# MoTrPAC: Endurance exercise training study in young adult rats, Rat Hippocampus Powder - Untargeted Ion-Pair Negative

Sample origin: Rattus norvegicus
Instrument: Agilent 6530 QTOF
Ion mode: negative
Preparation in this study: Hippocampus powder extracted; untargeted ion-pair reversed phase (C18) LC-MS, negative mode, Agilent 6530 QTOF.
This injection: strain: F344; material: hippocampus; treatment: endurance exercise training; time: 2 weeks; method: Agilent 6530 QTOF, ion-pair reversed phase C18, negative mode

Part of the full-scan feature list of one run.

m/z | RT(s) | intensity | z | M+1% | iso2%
535.036 | 567 | 5.6e3 | 1 | 19 | -
782.141 | 570 | 5.8e3 | 1 | 32 | 15
562.084 | 571 | 1.0e4 | 1 | 25 | 6
371.071 | 572 | 8.0e4 | 1 | 15 | 3
568.100 | 572 | 4.7e4 | 1 | 20 | 6
787.112 | 572 | 1.9e4 | 1 | 28 | 8
590.082 | 572 | 1.7e4 | 1 | 21 | 7
765.130 | 572 | 1.3e4 | 1 | 35 | 10
393.052 | 572 | 9.8e3 | 1 | 16 | -
1006.123 | 572 | 8.4e3 | 1 | 30 | 14
809.094 | 572 | 8.2e3 | 1 | 30 | 10
781.096 | 572 | 8.0e3 | - | - | -
584.069 | 572 | 7.6e3 | 1 | 20 | 11
984.141 | 572 | 7.2e3 | 1 | 27 | -
174.041 | 573 | 3.1e4 | 1 | 10 | 3
588.074 | 573 | 2.7e4 | 1 | 26 | -
785.105 | 573 | 1.0e4 | 1 | 24 | -
807.087 | 573 | 5.0e3 | 1 | 23 | -
755.093 | 577 | 5.3e3 | 1 | 23 | -
1161.099 | 578 | 6.8e3 | 1 | 29 | 17
558.064 | 579 | 1.3e5 | 1 | 20 | 5
1139.116 | 579 | 1.2e4 | 1 | 38 | 16
1117.134 | 579 | 1.1e4 | 1 | 37 | 17
580.046 | 579 | 1.1e4 | 1 | 22 | -
643.042 | 579 | 7.1e3 | 1 | 26 | 14
525.020 | 579 | 5.9e3 | 1 | 15 | -
382.100 | 579 | 5.2e3 | 1 | 26 | -
788.066 | 580 | 1.0e4 | 1 | 31 | 16
207.015 | 580 | 7.6e3 | 1 | 6 | -
810.049 | 580 | 5.5e3 | 1 | 34 | -
665.068 | 581 | 1.7e4 | 1 | 19 | 11
1001.087 | 581 | 1.2e4 | 1 | 35 | 16
1023.070 | 581 | 1.0e4 | 1 | 30 | 12
135.030 | 581 | 5.4e3 | - | - | -
442.017 | 583 | 2.0e4 | 1 | 15 | 8
885.041 | 583 | 7.6e3 | 1 | 26 | 10
907.022 | 583 | 6.2e3 | 1 | 30 | -
402.995 | 584 | 5.2e3 | - | - | -
846.020 | 584 | 5.2e3 | 1 | 26 | -
195.992 | 585 | 5.3e3 | - | - | -
61.989 | 586 | 5.0e3 | - | - | -
742.068 | 588 | 5.0e4 | 1 | 28 | 7
507.141 | 588 | 8.2e3 | 1 | 24 | 8
620.021 | 588 | 6.3e3 | 1 | 19 | -
862.018 | 588 | 5.4e3 | 1 | 23 | -
840.036 | 589 | 1.6e4 | 1 | 26 | 13
784.067 | 590 | 1.2e4 | 1 | 32 | 11
762.084 | 590 | 9.4e3 | 1 | 27 | -
686.099 | 591 | 1.9e4 | 1 | 24 | 9
1124.061 | 591 | 5.5e3 | 1 | 38 | 27
664.118 | 592 | 3.2e5 | 1 | 26 | 6
1004.113 | 592 | 3.5e4 | 1 | 33 | 12
1026.094 | 592 | 1.4e4 | 1 | 32 | 18
1082.063 | 592 | 5.8e3 | 1 | 47 | 17
1113.127 | 593 | 5.4e3 | 1 | 41 | 20
678.985 | 594 | 5.7e4 | 1 | 15 | 8
1040.963 | 594 | 2.2e4 | 1 | 22 | 10
1091.147 | 594 | 2.0e4 | 1 | 42 | 13
700.967 | 594 | 1.9e4 | 1 | 15 | 9
1062.945 | 594 | 6.9e3 | 1 | 26 | 15
1018.981 | 594 | 5.8e3 | 1 | 29 | -
766.019 | 595 | 1.9e5 | 1 | 19 | 6
338.989 | 595 | 4.7e4 | 1 | 8 | 6
1127.995 | 595 | 3.0e4 | 1 | 26 | 12
1106.014 | 595 | 2.3e4 | 1 | 24 | 12
1149.977 | 595 | 8.5e3 | 1 | 30 | -
426.022 | 596 | 1.2e5 | 1 | 15 | 3
572.080 | 596 | 4.7e4 | 1 | 20 | 5
788.000 | 596 | 2.7e4 | 1 | 20 | 9
1193.047 | 596 | 2.2e4 | 1 | 38 | 14
999.109 | 596 | 6.1e3 | 1 | 35 | 17
853.051 | 597 | 8.0e4 | 1 | 27 | 8
796.028 | 597 | 1.1e4 | 1 | 23 | 6
511.000 | 597 | 8.0e3 | 1 | 14 | -
448.004 | 597 | 7.7e3 | 1 | 12 | -
809.982 | 597 | 5.7e3 | 1 | 25 | -
875.033 | 598 | 1.7e4 | 1 | 29 | 8
660.974 | 598 | 6.6e3 | - | - | -
748.007 | 599 | 1.4e4 | 1 | 20 | 7
780.033 | 599 | 8.0e3 | - | - | -
640.031 | 601 | 6.0e3 | 1 | 27 | -
191.020 | 603 | 8.8e3 | - | - | -
662.157 | 604 | 6.0e3 | 1 | 22 | 15
678.985 | 613 | 6.0e3 | 1 | 29 | -
740.187 | 614 | 7.3e3 | 1 | 45 | 23
422.087 | 617 | 4.9e3 | 1 | 28 | 11
146.966 | 619 | 7.9e3 | - | - | -
615.140 | 624 | 9.2e3 | 1 | 25 | -
1021.175 | 624 | 5.5e3 | 1 | 53 | 23
629.157 | 625 | 3.1e5 | 1 | 27 | 6
607.175 | 625 | 3.0e5 | 1 | 26 | 7
303.084 | 625 | 2.7e5 | 1 | 13 | 2
955.229 | 625 | 9.7e4 | 1 | 39 | 14
651.138 | 625 | 6.0e4 | 1 | 30 | 12
977.211 | 625 | 5.6e4 | 1 | 37 | 16
285.073 | 625 | 4.3e4 | 1 | 12 | 2
999.193 | 625 | 1.8e4 | 1 | 41 | 20
325.066 | 625 | 1.6e4 | 1 | 14 | -
673.121 | 625 | 1.4e4 | 1 | 30 | 13
645.124 | 625 | 1.0e4 | - | - | -
971.197 | 625 | 9.5e3 | 1 | 43 | 20
993.178 | 625 | 6.7e3 | 1 | 42 | 23
403.009 | 625 | 6.0e3 | 1 | 27 | -
790.168 | 625 | 5.0e3 | 1 | 43 | 29
766.156 | 629 | 5.4e3 | - | - | -
788.138 | 630 | 1.2e4 | 1 | 33 | -
687.107 | 630 | 9.9e3 | 1 | 32 | 13
462.066 | 631 | 2.0e4 | 1 | 21 | -
925.139 | 632 | 6.7e3 | 1 | 47 | -
947.122 | 632 | 6.2e3 | 1 | 51 | -
691.276 | 633 | 5.5e4 | 1 | 44 | 13
484.048 | 633 | 1.4e4 | 1 | 21 | -
345.134 | 633 | 9.0e3 | 1 | 21 | -
713.258 | 633 | 8.6e3 | 1 | 49 | 15
852.172 | 633 | 6.8e3 | 1 | 36 | -
445.060 | 633 | 6.2e3 | 1 | 38 | -
408.130 | 634 | 1.9e4 | 1 | 25 | 8
430.112 | 634 | 6.6e3 | 1 | 28 | -
427.137 | 634 | 5.8e3 | 1 | 24 | -
579.027 | 639 | 2.3e4 | 1 | 16 | 6
601.009 | 639 | 6.1e3 | 1 | 27 | -
686.142 | 640 | 8.0e3 | 1 | 37 | 14
832.100 | 641 | 4.9e3 | 1 | 35 | 12
146.966 | 642 | 1.2e4 | - | - | -
784.150 | 644 | 2.9e4 | 1 | 35 | 9
991.210 | 644 | 2.0e4 | 1 | 35 | 20
806.132 | 644 | 1.0e4 | 1 | 29 | 9
1013.192 | 644 | 8.6e3 | 1 | 35 | 21
685.095 | 649 | 7.5e3 | 1 | 28 | -
663.114 | 650 | 1.7e4 | 1 | 30 | -
320.063 | 650 | 1.1e4 | 1 | 20 | -
849.040 | 651 | 1.1e4 | 1 | 27 | 14
871.022 | 651 | 5.8e3 | 1 | 30 | -
505.989 | 652 | 2.5e4 | 1 | 14 | 3
527.970 | 653 | 7.8e3 | 1 | 15 | -
744.083 | 654 | 1.2e4 | 1 | 26 | -
652.047 | 658 | 7.0e3 | 1 | 13 | 5
955.972 | 661 | 1.9e4 | 1 | 24 | 36
1041.041 | 661 | 6.4e3 | 1 | 20 | -
982.991 | 662 | 4.3e5 | 1 | 20 | 4
980.017 | 662 | 3.7e5 | 1 | 24 | 5
1115.989 | 662 | 8.3e3 | - | - | -
130.944 | 673 | 7.2e3 | - | - | -
1124.087 | 675 | 8.3e3 | 1 | 47 | 22
1071.176 | 677 | 1.1e5 | 1 | 40 | 21
1093.157 | 677 | 4.1e4 | 1 | 46 | 22
1115.139 | 678 | 2.0e4 | 1 | 44 | 20
1137.121 | 678 | 1.0e4 | 1 | 46 | 26
326.193 | 679 | 2.0e4 | 1 | 19 | 4
124.984 | 679 | 1.3e4 | - | - | -
1159.102 | 679 | 6.7e3 | 1 | 45 | 23
766.108 | 682 | 8.6e4 | 1 | 27 | 12
810.072 | 682 | 8.1e3 | 1 | 30 | 16
788.090 | 683 | 2.7e4 | 1 | 31 | 12
895.049 | 683 | 9.4e3 | 1 | 36 | 17
873.067 | 683 | 7.9e3 | 1 | 30 | 13
212.979 | 701 | 4.9e3 | - | - | -
402.298 | 715 | 9.0e3 | 1 | 22 | -
399.323 | 715 | 7.7e3 | 1 | 29 | -
473.217 | 808 | 1.8e4 | 1 | 29 | -
59.015 | 808 | 6.8e3 | - | - | -
558.327 | 809 | 5.3e3 | 1 | 37 | -
537.343 | 825 | 5.9e3 | 1 | 35 | -
542.334 | 826 | 3.5e5 | 1 | 31 | 7
539.359 | 826 | 2.9e5 | 1 | 34 | 7
61.989 | 826 | 1.3e5 | - | - | -
621.361 | 826 | 6.3e3 | 1 | 33 | -
141.017 | 826 | 4.9e3 | - | - | -
1019.703 | 827 | 1.6e4 | 1 | 61 | 25
515.314 | 827 | 5.7e3 | 1 | 32 | 38
59.014 | 834 | 7.2e3 | - | - | -
656.821 | 849 | 4.9e3 | - | - | -
654.409 | 856 | 7.3e3 | 1 | 42 | -
326.188 | 857 | 1.2e4 | 1 | 22 | -
996.735 | 857 | 5.2e3 | - | - | -
470.257 | 858 | 1.2e4 | - | - | -
1040.031 | 859 | 6.8e3 | 1 | 36 | 40
983.987 | 861 | 4.8e4 | - | - | -
984.978 | 861 | 9.9e3 | - | - | -
980.005 | 867 | 4.3e4 | - | - | -
561.347 | 867 | 1.2e4 | 1 | 43 | -
470.254 | 867 | 7.9e3 | 1 | 39 | -
382.123 | 867 | 7.9e3 | 1 | 21 | -
298.151 | 867 | 6.3e3 | - | - | -
637.050 | 867 | 5.6e3 | 1 | 26 | -
722.028 | 868 | 5.0e3 | 1 | 30 | 14
481.295 | 876 | 7.3e3 | 1 | 34 | -
393.168 | 877 | 6.0e3 | - | - | -
566.096 | 878 | 8.3e3 | - | - | -
821.024 | 878 | 5.6e3 | 1 | 19 | -
496.295 | 878 | 5.3e3 | 1 | 32 | -
311.166 | 879 | 1.1e5 | 1 | 19 | 6
301.163 | 879 | 9.1e3 | 1 | 26 | 16
575.368 | 880 | 3.1e4 | 1 | 36 | 13
421.223 | 880 | 1.3e4 | 1 | 23 | -
481.119 | 880 | 1.0e4 | 1 | 25 | -
361.184 | 880 | 8.3e3 | 1 | 36 | -
651.072 | 880 | 7.4e3 | - | - | -
736.049 | 880 | 6.3e3 | 1 | 29 | 14
557.423 | 880 | 5.3e3 | 1 | 39 | -
396.143 | 881 | 1.8e4 | - | - | -
645.319 | 881 | 5.2e3 | 1 | 54 | 25
808.590 | 882 | 7.1e3 | - | - | -
643.284 | 883 | 1.7e4 | 1 | 36 | -
481.254 | 883 | 5.3e3 | - | - | -
619.285 | 885 | 3.4e5 | 1 | 32 | 7
704.262 | 885 | 4.8e4 | 1 | 32 | 9
701.287 | 885 | 2.2e4 | 1 | 33 | 9
789.239 | 885 | 1.8e4 | 1 | 36 | 10
874.215 | 885 | 1.2e4 | 1 | 28 | 13
959.192 | 885 | 7.5e3 | 1 | 36 | 9
1044.170 | 885 | 5.5e3 | 1 | 35 | -
786.264 | 885 | 5.2e3 | 1 | 25 | -
568.265 | 886 | 9.4e4 | 1 | 32 | 7
590.247 | 886 | 8.0e3 | 1 | 28 | -
1188.554 | 886 | 5.8e3 | 1 | 64 | 29
653.242 | 887 | 2.2e4 | 1 | 27 | 8
675.223 | 887 | 8.3e3 | 1 | 33 | -
760.200 | 887 | 6.4e3 | 1 | 29 | -
555.271 | 888 | 3.2e4 | 1 | 33 | 7
124.984 | 888 | 1.3e4 | - | - | -
544.276 | 888 | 5.8e3 | 1 | 43 | -
640.248 | 888 | 5.3e3 | 1 | 30 | -
325.183 | 890 | 1.3e5 | 1 | 27 | 7
531.271 | 890 | 1.8e4 | 1 | 29 | 11
410.160 | 890 | 1.6e4 | 1 | 26 | 8
629.320 | 890 | 1.0e4 | - | - | -
626.344 | 890 | 8.6e3 | - | - | -
407.186 | 890 | 6.1e3 | - | - | -
410.235 | 890 | 5.5e3 | 1 | 20 | -
524.277 | 891 | 4.9e4 | 1 | 31 | -
589.387 | 891 | 2.6e4 | 1 | 39 | 15
609.254 | 891 | 1.2e4 | 1 | 35 | -
495.137 | 891 | 8.4e3 | - | - | -
293.179 | 891 | 7.0e3 | - | - | -
982.941 | 892 | 1.7e4 | - | - | -
410.141 | 892 | 1.4e4 | - | - | -
590.362 | 892 | 8.7e3 | - | - | -
495.114 | 892 | 8.5e3 | - | - | -
665.060 | 892 | 6.2e3 | 1 | 19 | -
808.556 | 892 | 6.2e3 | - | - | -
293.164 | 892 | 5.5e3 | - | - | -
407.167 | 892 | 5.5e3 | 1 | 22 | -
580.088 | 894 | 6.0e3 | 1 | 31 | -
972.322 | 895 | 1.1e4 | 1 | 60 | 19
124.978 | 895 | 9.2e3 | - | - | -
609.225 | 896 | 2.1e4 | 1 | 36 | 8
694.198 | 896 | 1.1e4 | 1 | 36 | 7
606.250 | 896 | 1.1e4 | 1 | 33 | 8
850.425 | 896 | 7.7e3 | 1 | 46 | 16
779.172 | 896 | 6.6e3 | 1 | 35 | 14
864.145 | 896 | 6.3e3 | 1 | 28 | -
1049.509 | 896 | 5.0e3 | 1 | 61 | -
524.252 | 897 | 1.0e5 | 1 | 30 | 5
629.289 | 897 | 2.9e4 | 1 | 32 | 10
626.315 | 897 | 2.2e4 | 1 | 37 | 10
483.249 | 897 | 6.8e3 | 1 | 30 | -
714.261 | 897 | 5.3e3 | 1 | 36 | -
1067.556 | 898 | 7.4e3 | 1 | 57 | 22
500.253 | 899 | 4.4e4 | - | - | -
670.199 | 899 | 5.2e3 | 1 | 31 | -
655.421 | 902 | 7.5e3 | - | - | -
603.403 | 903 | 9.3e3 | 1 | 42 | -
424.177 | 903 | 5.7e3 | 1 | 30 | -
581.321 | 903 | 5.4e3 | 1 | 58 | -
339.200 | 904 | 4.1e4 | 1 | 25 | 7
597.304 | 905 | 1.9e4 | 1 | 31 | 7
483.272 | 905 | 1.4e4 | 1 | 28 | 12
698.286 | 906 | 6.3e4 | 1 | 37 | 9
695.311 | 906 | 5.7e4 | 1 | 43 | 10
311.169 | 906 | 5.6e3 | - | - | -
522.284 | 908 | 1.4e4 | 1 | 26 | -
639.325 | 908 | 6.2e3 | - | - | -
555.307 | 909 | 1.4e4 | 1 | 22 | -
509.288 | 911 | 3.6e4 | 1 | 36 | -
594.267 | 911 | 7.4e3 | - | - | -
524.318 | 914 | 1.2e4 | 1 | 25 | -
255.233 | 914 | 7.4e3 | 1 | 23 | -
526.295 | 914 | 5.6e3 | 1 | 25 | -
583.336 | 915 | 6.4e4 | 1 | 28 | -
580.362 | 915 | 4.5e4 | 1 | 30 | -
478.294 | 915 | 1.4e4 | - | - | -
544.328 | 915 | 1.2e4 | 1 | 35 | -
668.315 | 915 | 1.0e4 | 1 | 31 | -
838.269 | 915 | 7.3e3 | 1 | 29 | -
546.302 | 915 | 7.2e3 | 1 | 26 | -
753.291 | 915 | 6.5e3 | 1 | 44 | 16
662.364 | 915 | 5.5e3 | - | - | -
923.246 | 915 | 4.9e3 | 1 | 43 | -
665.340 | 915 | 4.9e3 | - | - | -
452.279 | 917 | 2.3e4 | 1 | 26 | 6
947.611 | 918 | 6.1e3 | 1 | 57 | 19
813.257 | 918 | 5.6e3 | 1 | 31 | -
557.322 | 919 | 2.7e5 | 1 | 28 | 6
554.347 | 919 | 2.6e5 | 1 | 29 | 7
1052.654 | 919 | 4.7e4 | 1 | 57 | 17
642.299 | 919 | 2.7e4 | 1 | 32 | 8
639.324 | 919 | 2.3e4 | 1 | 29 | 8
636.350 | 919 | 2.2e4 | 1 | 34 | 9
480.308 | 919 | 6.1e3 | - | - | -
721.328 | 919 | 5.8e3 | 1 | 28 | -
1137.630 | 920 | 2.0e4 | 1 | 61 | 19
1049.679 | 920 | 1.4e4 | 1 | 62 | 19
897.231 | 920 | 1.3e4 | 1 | 27 | 13
727.277 | 920 | 1.3e4 | 1 | 32 | 11
146.966 | 921 | 3.0e4 | - | - | -
812.254 | 921 | 1.7e4 | - | - | -
982.208 | 921 | 8.9e3 | 1 | 30 | 12
1067.186 | 922 | 6.4e3 | 1 | 28 | 13
281.249 | 922 | 6.0e3 | - | - | -
550.335 | 923 | 7.4e3 | 1 | 39 | -
973.625 | 923 | 5.3e3 | 1 | 46 | 16
478.294 | 924 | 2.9e4 | 1 | 27 | -
1078.669 | 924 | 1.1e4 | 1 | 63 | 22
563.271 | 924 | 6.8e3 | 1 | 30 | -
1163.646 | 924 | 5.5e3 | 1 | 80 | -
437.291 | 925 | 1.3e4 | 1 | 41 | -
528.310 | 925 | 9.1e3 | 1 | 42 | 9
583.337 | 926 | 1.2e5 | 1 | 32 | 6
580.362 | 926 | 9.8e4 | 1 | 30 | 7
662.365 | 926 | 1.0e4 | 1 | 39 | 16
1104.684 | 926 | 8.8e3 | 1 | 70 | 27
665.341 | 926 | 8.4e3 | 1 | 33 | 16
668.314 | 927 | 1.9e4 | 1 | 32 | 10
838.269 | 928 | 1.3e4 | 1 | 30 | 13
848.581 | 928 | 1.2e4 | 1 | 59 | 18
753.292 | 928 | 1.0e4 | 1 | 33 | 8
923.247 | 928 | 1.0e4 | 1 | 38 | 10
1008.225 | 928 | 7.6e3 | 1 | 38 | 11
1093.201 | 928 | 6.1e3 | 1 | 32 | -
822.570 | 928 | 5.1e3 | 1 | 51 | -
327.233 | 929 | 5.1e4 | 1 | 27 | 3
412.211 | 929 | 1.5e4 | 1 | 24 | -
409.237 | 929 | 1.2e4 | 1 | 26 | -
599.321 | 931 | 3.5e4 | 1 | 30 | 9
684.298 | 931 | 7.1e3 | 1 | 26 | -
436.283 | 933 | 1.3e4 | - | - | -
653.455 | 933 | 5.0e3 | 1 | 56 | -
473.283 | 934 | 5.1e4 | 1 | 33 | 6
824.582 | 934 | 1.2e4 | 1 | 49 | 16
467.239 | 934 | 1.1e4 | 1 | 28 | -
798.565 | 934 | 8.4e3 | 1 | 42 | 16
737.488 | 934 | 5.4e3 | 1 | 61 | 14
303.233 | 935 | 5.0e5 | 1 | 23 | 3
629.455 | 935 | 1.2e5 | 1 | 43 | 9
388.211 | 935 | 7.7e4 | 1 | 21 | 4
607.473 | 935 | 6.6e4 | 1 | 47 | 10
385.236 | 935 | 4.3e4 | 1 | 22 | 3
714.433 | 935 | 1.7e4 | 1 | 46 | 11
470.214 | 935 | 1.4e4 | 1 | 26 | -
955.677 | 935 | 1.3e4 | 1 | 59 | 27
711.458 | 935 | 1.3e4 | 1 | 48 | 15
473.188 | 935 | 1.0e4 | 1 | 25 | -
552.217 | 935 | 5.0e3 | 1 | 25 | -
524.300 | 936 | 1.2e4 | 1 | 34 | -
788.521 | 938 | 5.3e3 | 1 | 55 | -
462.299 | 940 | 9.6e4 | 1 | 24 | 5
547.277 | 940 | 2.6e4 | 1 | 28 | -
632.255 | 940 | 1.6e4 | 1 | 28 | 7
717.232 | 940 | 1.2e4 | 1 | 30 | 9
887.187 | 940 | 9.7e3 | 1 | 33 | 9
544.301 | 940 | 7.8e3 | 1 | 34 | -
972.164 | 940 | 7.0e3 | 1 | 31 | -
1057.142 | 940 | 6.7e3 | 1 | 25 | 9
1142.119 | 940 | 5.4e3 | 1 | 31 | 15
802.209 | 941 | 1.1e4 | 1 | 32 | -
279.233 | 941 | 9.4e3 | 1 | 16 | -
585.352 | 948 | 1.8e4 | - | - | -
582.378 | 949 | 9.6e3 | 1 | 41 | -
59.014 | 952 | 4.9e3 | - | - | -
1081.719 | 954 | 6.9e3 | 1 | 12 | 11
741.809 | 954 | 6.4e3 | - | - | -
480.310 | 958 | 4.1e4 | 1 | 25 | 5
565.287 | 958 | 1.2e4 | 1 | 25 | 11
650.265 | 958 | 7.2e3 | 1 | 27 | -
735.242 | 958 | 6.3e3 | 1 | 37 | -
820.220 | 958 | 6.1e3 | - | - | -
585.352 | 961 | 1.3e5 | 1 | 30 | 6
582.378 | 961 | 8.8e4 | 1 | 33 | 8
670.330 | 961 | 2.3e4 | 1 | 32 | 8
755.307 | 961 | 1.3e4 | 1 | 37 | 7
1108.715 | 961 | 7.6e3 | 1 | 81 | 25
664.381 | 961 | 7.1e3 | 1 | 49 | 14
840.285 | 962 | 1.9e4 | 1 | 35 | 10
925.262 | 962 | 1.4e4 | 1 | 40 | 11
1010.240 | 962 | 1.2e4 | 1 | 38 | 12
1095.217 | 962 | 9.3e3 | 1 | 36 | -
1193.691 | 962 | 5.6e3 | 1 | 57 | 27
778.596 | 963 | 2.0e4 | 1 | 45 | 15
667.355 | 963 | 8.1e3 | 1 | 31 | 15
255.233 | 964 | 1.2e5 | 1 | 17 | 2
511.473 | 964 | 2.3e4 | 1 | 32 | 6
533.455 | 964 | 1.8e4 | 1 | 38 | 9
340.211 | 964 | 1.7e4 | 1 | 21 | -
337.236 | 964 | 1.7e4 | 1 | 19 | 5
1180.195 | 964 | 7.2e3 | - | - | -
422.214 | 964 | 6.2e3 | 1 | 26 | -
419.240 | 964 | 6.1e3 | 1 | 22 | -
611.368 | 967 | 6.3e3 | 1 | 39 | 13
911.764 | 970 | 6.7e3 | - | - | -
